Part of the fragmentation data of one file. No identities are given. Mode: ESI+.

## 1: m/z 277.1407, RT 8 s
over 60%: [277.1411]
5 to 25%: [235.1697 / 262.9289]
up to 5%: [77.9673 / 79.8705 / 91.9053 / 128.1575 / 131.0074 / 131.0850 / 133.9409]

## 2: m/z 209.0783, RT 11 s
over 60%: [209.0787]
up to 5%: [57.0707 / 84.9605 / 93.0702 / 107.0859 / 113.0602 / 123.0810 / 135.0810 / 149.0963 / 149.1326 / 151.0755 / 153.0911 / 163.1116 / 191.0680]

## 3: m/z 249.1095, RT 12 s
over 60%: [249.1100]
5 to 25%: [64.9780 / 84.9604 / 170.1339 / 192.9106 / 195.7825 / 203.1046 / 231.1002]

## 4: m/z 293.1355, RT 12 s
over 60%: [293.1362]
5 to 25%: [117.9127 / 149.8750 / 193.0441 / 266.3091]
up to 5%: [51.8938 / 89.9830 / 133.0865 / 228.2450]

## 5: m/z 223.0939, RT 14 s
over 60%: [223.0943]
5 to 25%: [56.9657 / 57.9556 / 84.9605 / 95.0860 / 109.1020 / 132.1211 / 163.0731]
up to 5%: [85.9132]

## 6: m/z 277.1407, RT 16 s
over 60%: [277.1412]
5 to 25%: [235.1694 / 262.9286]
up to 5%: [68.9673 / 78.8702 / 83.9334 / 84.9604 / 121.1607 / 123.0809]

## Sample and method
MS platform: Q Exactive
Preparation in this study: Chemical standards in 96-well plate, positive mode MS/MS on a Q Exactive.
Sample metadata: method: positive mode, Q Exactive; run type: standard
Dataset: MSMS-Chooser - GNPS00003
Tags: GNPS, Chemical Standards, MSMS-Chooser
